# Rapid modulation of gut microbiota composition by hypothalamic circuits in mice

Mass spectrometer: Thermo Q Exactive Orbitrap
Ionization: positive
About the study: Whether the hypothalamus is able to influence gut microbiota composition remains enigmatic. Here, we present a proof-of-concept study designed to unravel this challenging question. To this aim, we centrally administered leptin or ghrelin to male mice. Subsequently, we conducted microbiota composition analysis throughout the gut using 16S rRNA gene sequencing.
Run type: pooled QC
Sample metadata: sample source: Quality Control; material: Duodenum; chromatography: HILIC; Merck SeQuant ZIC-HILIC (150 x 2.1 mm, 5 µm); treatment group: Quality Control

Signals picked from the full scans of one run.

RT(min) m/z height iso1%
4.85 148.0476 5.6e4 -
4.85 184.0604 5.4e4 -
4.85 168.1382 4.6e4 -
4.85 526.2645 4.6e4 -
4.85 150.0468 4.4e4 -
4.85 182.9851 4.4e4 -
4.85 199.1805 4.1e4 -
4.85 108.0808 4.0e4 -
4.85 162.1124 3.9e4 -
4.85 661.3176 3.8e4 -
4.85 714.5064 3.8e4 -
4.85 175.1076 3.3e4 -
4.90 104.0705 7.1e5 -
4.90 220.1000 6.8e5 10
4.90 247.1286 4.6e5 -
4.90 229.1180 3.9e5 -
4.90 259.2013 2.5e5 -
4.90 358.3309 2.1e5 30
4.90 210.0915 2.0e5 -
4.90 740.5205 1.2e5 36
4.90 371.2282 1.2e5 -
4.90 229.1698 1.1e5 -
4.90 274.1395 1.0e5 -
4.90 291.1005 9.8e4 -
4.90 430.2292 8.2e4 -
4.90 224.1073 7.9e4 -
4.90 515.2861 7.3e4 -
4.90 100.0392 7.2e4 -
4.90 170.0812 6.6e4 -
4.90 130.0610 6.6e4 -
4.90 520.2721 6.2e4 -
4.90 405.1971 6.1e4 -
4.90 742.5361 5.5e4 -
4.90 232.1176 5.5e4 -
4.90 543.3134 5.3e4 -
4.90 166.0654 5.1e4 -
4.90 444.2446 4.0e4 -
4.90 154.0974 3.6e4 -
4.96 180.1018 9.2e5 10
4.96 310.1645 7.3e5 14
4.96 132.0113 7.3e4 -
5.01 512.4674 2.9e5 -
5.01 432.3834 1.6e5 -
5.01 136.1120 1.2e5 -
5.01 176.1643 5.6e4 -
5.01 716.5212 5.0e4 -
5.01 73.0761 3.0e4 -
5.07 484.4359 5.4e5 -
5.07 293.1129 2.9e5 -
5.07 514.2832 2.9e5 -
5.07 156.1383 2.1e5 -
5.07 333.2167 1.5e5 -
5.07 541.1961 1.4e5 -
5.07 208.0638 1.2e5 -
5.07 558.2223 7.9e4 -
5.07 192.1382 6.7e4 -
5.07 466.3160 6.3e4 -
5.07 95.0634 5.3e4 -
5.07 166.0974 4.5e4 -
5.07 456.2446 4.1e4 -
5.07 307.2821 3.6e4 -
5.12 194.1539 1.4e6 -
5.12 442.3885 7.6e5 -
5.12 138.0913 6.2e5 6
5.12 245.0765 5.9e5 -
5.12 472.3420 5.2e5 -
5.12 214.1800 5.1e5 13
5.12 166.1226 4.4e5 -
5.12 113.0345 4.0e5 -
5.12 176.1181 3.3e5 -
5.12 668.3312 2.9e5 36
5.12 777.3946 2.3e5 37
5.12 205.0971 1.8e5 -
5.12 257.1128 1.7e5 -
5.12 236.1643 1.2e5 -
5.12 144.1384 6.3e4 -
5.12 300.3257 5.9e4 -
5.12 223.1441 5.8e4 -
5.12 196.1333 5.6e4 -
5.12 75.0998 5.5e4 -
5.12 258.1446 4.8e4 -
5.18 450.3578 1.1e6 32
5.18 342.2635 8.9e5 25
5.18 446.3259 8.4e5 -
5.18 414.3212 5.4e5 -
5.18 685.3579 4.9e5 44
5.18 316.2114 3.6e5 -
5.18 154.0376 2.8e5 -
5.18 139.0614 2.6e5 -
5.18 440.3728 2.3e5 -
5.18 243.1701 1.8e5 -
5.23 412.3414 5.9e5 -
5.23 83.0580 5.6e5 -
5.23 185.1072 5.5e5 -
5.23 146.1539 4.3e5 -
5.23 190.1072 1.6e5 -
5.23 85.0255 1.2e5 -
5.23 85.0244 6.9e4 -
5.23 171.1127 6.1e4 -
5.23 175.0712 5.5e4 -
5.23 159.1127 4.4e4 -
5.29 84.0574 7.7e5 -
5.29 85.0275 7.2e5 -
5.29 286.3101 6.9e5 18
5.29 410.2894 6.5e5 -
5.29 420.3102 4.6e5 -
5.29 384.3109 4.2e5 -
5.29 60.0810 3.9e5 -
5.29 83.0399 3.2e5 -
5.29 85.0261 2.8e5 -
5.29 277.1542 2.2e5 -
5.29 434.2029 1.4e5 -
5.29 412.3060 1.1e5 -
5.29 164.1069 1.1e5 -
5.29 131.0815 8.1e4 -
5.29 210.1237 7.0e4 -
5.29 184.1696 6.0e4 -
5.29 193.1335 4.9e4 -
5.29 69.0681 4.7e4 -
5.29 117.0658 3.7e4 -
5.29 126.1277 3.7e4 -
5.34 470.3472 9.8e5 23
5.34 102.0913 7.8e5 -
5.34 392.2792 7.5e5 -
5.34 196.1695 5.4e5 -
5.34 67.0418 3.3e5 -
5.34 663.3338 1.3e5 54
5.34 272.2943 1.2e5 -
5.34 239.1177 1.0e5 -
5.34 149.1073 1.0e5 -
5.34 69.0692 7.2e4 -
5.34 68.0496 4.7e4 -
5.34 242.1497 4.4e4 -
5.34 170.0963 3.8e4 -
5.34 135.0791 3.5e4 -
5.34 227.1388 2.6e4 -
5.40 124.1121 9.0e5 10
5.40 533.3412 2.4e5 -
5.40 390.3210 1.8e5 -
5.40 156.0589 1.6e5 -
5.40 384.2741 1.3e5 -
5.40 253.0928 6.9e4 -
5.45 180.1018 1.3e6 9
5.45 200.1644 8.3e5 10
5.45 356.2791 6.8e5 22
5.45 358.2948 6.5e5 24
5.45 366.2636 4.8e5 21
5.45 444.3317 3.7e5 -
5.45 358.2702 9.0e4 -
5.45 163.1229 7.8e4 -
5.45 128.1433 7.3e4 -
5.45 125.1073 5.6e4 -
5.45 195.1491 4.4e4 -
5.45 202.1801 4.3e4 -
5.45 343.1975 4.1e4 -
5.45 105.0446 2.6e4 -
5.50 100.0756 1.2e6 -
5.50 170.1175 3.6e5 12
5.50 442.3159 2.8e5 -
5.50 240.1956 2.8e5 -
5.50 224.1279 2.4e5 -
5.50 235.1438 7.3e4 -
5.50 866.6252 5.7e4 -
5.50 470.2602 3.9e4 -
5.50 138.0661 3.5e4 -
5.50 112.0757 3.4e4 -
5.56 84.0574 6.0e5 -
5.56 535.3224 5.3e5 -
5.56 382.2581 3.2e5 -
5.56 154.1225 2.9e5 -
5.56 438.3209 2.6e5 20
5.56 142.0863 1.9e5 -
5.56 204.1131 1.6e5 -
5.56 159.1239 1.2e5 -
5.56 137.1073 1.1e5 -
5.56 328.2478 8.8e4 -
5.56 430.3162 7.8e4 -
5.56 111.0917 5.8e4 -
5.56 226.1798 5.2e4 -
5.56 188.1280 5.1e4 -
5.56 216.1957 4.3e4 -
5.56 135.0916 4.0e4 -
5.56 251.1849 3.5e4 -
5.61 245.1857 6.0e5 -
5.61 162.1025 5.3e5 -
5.61 114.0913 3.9e5 -
5.61 147.1148 1.5e5 -
5.61 340.2477 1.3e5 20
5.61 330.2634 1.2e5 -
5.61 416.3002 8.7e4 -
5.61 256.1902 8.5e4 -
5.61 472.2765 6.3e4 -
5.61 515.3514 3.8e4 -
5.61 142.0975 2.9e4 -
5.67 498.3242 6.4e5 28
5.67 83.0577 4.9e5 -
5.67 87.0440 2.0e5 -
5.67 414.2845 1.8e5 26
5.67 123.0916 6.2e4 -
5.67 436.3053 5.0e4 -
5.67 209.1282 4.3e4 -
5.67 179.1177 3.8e4 -
5.72 67.0418 2.8e5 -
5.72 158.1175 2.0e5 -
5.72 271.0921 1.1e5 -
5.72 357.2129 9.8e4 -
5.72 139.1117 7.0e4 -
5.72 95.0563 4.4e4 -
5.72 151.0865 3.0e4 -
5.72 387.2234 2.7e4 -
5.77 480.2772 1.0e6 29
5.77 498.2881 8.0e5 31
5.77 316.2478 7.9e5 18
5.77 258.2060 7.2e5 -
5.77 102.0913 6.8e5 -
5.77 536.3242 2.7e5 17
5.77 492.1860 2.1e5 -
5.77 190.0497 1.9e5 -
5.77 410.1045 1.8e5 -
5.77 842.6256 1.0e5 35
5.77 145.0971 8.3e4 -
5.77 133.3296 7.9e4 -
5.77 277.1578 6.3e4 -
5.77 534.3610 5.9e4 -
5.77 519.2969 5.7e4 -
5.77 169.1334 4.0e4 -
5.77 199.1076 2.7e4 -
5.83 190.0974 3.0e5 -
5.83 593.3334 1.9e5 -
5.83 130.1226 8.4e4 -
5.83 228.1593 7.3e4 -
5.83 168.1382 2.9e4 -
5.88 174.1488 3.6e5 -
5.88 114.1277 3.1e5 -
5.88 176.1281 2.1e5 -
5.88 264.1591 2.0e5 -
5.88 575.3714 5.7e4 -
5.88 591.3162 4.2e4 -
5.94 116.1070 6.0e5 -
5.94 88.1105 5.2e5 -
5.94 519.3096 2.5e5 -
5.94 83.0800 2.2e5 -
5.94 412.3053 1.5e5 -
5.94 231.1701 1.2e5 -
5.99 496.2721 4.6e5 -
5.99 548.3360 4.3e5 -
6.04 529.2941 9.4e5 28
6.04 654.3818 2.0e5 -
6.04 84.0662 1.1e5 -
6.04 143.1178 6.0e4 -
6.04 302.3049 4.5e4 -
6.10 506.2779 1.2e6 -
6.10 84.0574 6.8e5 -
6.10 314.2321 5.5e5 20
6.10 71.0856 3.5e5 -
6.10 206.0481 3.3e5 -
6.10 408.3105 2.9e5 22
6.10 124.0869 1.8e5 -
6.10 373.2077 1.2e5 -
6.10 112.1120 1.1e5 -
6.10 96.0444 5.9e4 -
6.10 517.3314 4.1e4 -
6.10 188.1645 3.5e4 -
6.10 214.1548 3.2e4 -
6.10 210.0551 3.0e4 -
6.10 228.1341 2.8e4 -
6.10 118.1225 2.6e4 -
6.10 75.0553 2.6e4 -
6.15 100.0756 1.6e6 -
6.15 386.2896 1.0e6 21
6.15 137.0458 9.6e5 -
6.15 83.0575 6.2e5 -
6.15 104.0705 6.2e5 5
6.15 72.0808 5.5e5 -
6.15 79.0291 4.9e5 -
6.15 458.3474 2.5e5 -
6.15 391.1970 2.4e5 -
6.15 410.2898 2.2e5 -
6.15 145.1335 1.9e5 -
6.15 450.2845 1.5e5 35
6.15 302.2322 1.5e5 -
6.15 343.1971 1.4e5 -
6.15 329.1814 1.1e5 -
6.15 182.9850 1.1e5 -
6.15 128.0818 1.0e5 -
6.15 141.1134 9.7e4 -
6.15 547.3045 8.5e4 -
6.15 194.1176 8.1e4 -
6.15 758.5687 8.0e4 -
6.15 110.0600 7.4e4 -
6.15 123.0854 7.3e4 -
6.15 97.0760 7.2e4 -
6.15 300.2163 6.6e4 -
6.15 316.2229 4.3e4 -
6.15 227.1389 4.0e4 -
6.15 136.0756 3.5e4 -
6.15 228.1704 3.2e4 -
6.15 82.0652 3.1e4 -
6.15 177.0770 2.9e4 -
6.15 199.1805 2.9e4 -
6.15 211.1078 2.9e4 -
6.15 183.1127 2.6e4 -
6.21 328.3205 1.5e6 21
6.21 384.2739 1.4e6 19
6.21 158.1539 1.0e6 9
6.21 142.1225 5.4e5 15
6.21 67.0418 3.4e5 -
6.21 312.2165 1.8e5 -
6.21 574.3130 1.4e5 -
6.21 83.0560 1.3e5 -
6.21 550.3520 1.3e5 -
6.21 131.1623 1.2e5 -
6.21 298.2009 1.1e5 -
6.21 310.3100 1.0e5 -
6.21 370.2581 8.1e4 -
6.21 151.0965 5.2e4 -
6.21 538.2800 4.3e4 -
6.21 168.1229 3.7e4 -
6.21 195.1493 3.6e4 -
6.21 318.3000 2.9e4 -
6.26 761.3020 3.1e5 -
6.26 250.1435 1.3e5 -
6.26 125.1073 7.6e4 -
6.26 444.3681 5.5e4 -
6.26 192.1018 5.1e4 -
6.26 147.9836 3.9e4 -
6.26 99.0552 3.1e4 -
6.32 156.1377 4.6e5 -
6.32 83.0805 3.7e5 -
6.32 476.3010 2.0e5 -
6.32 382.2582 9.5e4 -
6.32 130.1226 3.3e4 -
6.37 358.2583 1.2e6 -
6.37 454.3160 1.0e6 -
6.37 166.0722 8.3e5 -
6.37 282.2786 8.2e5 16
6.37 230.1748 7.7e5 -
6.37 274.2009 7.7e5 -
6.37 200.1644 4.5e5 10
6.37 142.0862 3.7e5 -
6.37 67.0418 3.6e5 -
6.37 83.0394 2.9e5 -
6.37 363.1328 2.3e5 -
6.37 180.1017 2.2e5 -
6.37 172.1331 1.9e5 -
6.37 350.2070 1.7e5 -
6.37 216.1018 1.6e5 -
6.37 696.4161 1.3e5 -
6.37 213.1231 1.2e5 -
6.37 330.2380 1.0e5 -
6.37 471.3538 7.4e4 -
6.37 374.2069 7.0e4 -
6.37 517.2230 5.3e4 -
6.37 337.2732 5.2e4 -
6.37 277.1545 3.8e4 -
6.37 170.0810 3.4e4 -
6.37 214.1436 2.6e4 -
6.43 428.3003 1.2e6 -
6.43 60.0447 7.7e5 -
6.43 298.2737 5.1e5 -
6.43 218.1133 5.0e5 -
6.43 201.0869 1.7e5 -
6.43 280.2630 8.1e4 -
6.43 149.1073 6.8e4 -
6.43 224.1394 2.9e4 -
6.48 402.2845 9.2e5 -
6.48 224.0949 5.2e5 -
6.48 774.5424 5.0e5 49
6.48 72.0808 3.9e5 -
6.48 83.0401 3.8e5 -
6.48 398.2896 3.4e5 18
6.48 144.1382 2.7e5 -
6.48 263.1422 2.1e5 -
6.48 184.0637 2.0e5 -
6.48 804.5895 1.7e5 -
6.48 547.3406 9.5e4 -
6.48 149.1486 5.4e4 -
6.54 164.0738 6.2e5 -
6.54 82.0481 5.2e5 -
6.54 74.0600 4.1e5 -
6.54 780.5886 4.0e5 45
6.54 470.3839 1.8e5 -
6.54 359.1918 1.3e5 -
6.54 438.3207 6.1e4 -
6.54 200.1029 3.6e4 -
6.54 313.2730 3.1e4 -
6.54 62.0432 3.0e4 -
6.59 790.5370 6.3e5 -
6.59 217.1545 5.9e5 9
6.59 302.3049 4.2e5 20
6.59 400.2688 3.0e5 -
6.59 83.0818 3.0e5 -
6.59 316.2115 1.9e5 -
6.59 468.3682 1.1e5 -
6.59 806.6037 8.5e4 57
6.59 370.3550 3.1e4 -
6.65 60.0446 8.3e5 -
6.65 105.0698 6.9e5 -
6.65 442.3524 3.2e5 30
6.65 146.0963 2.8e5 -
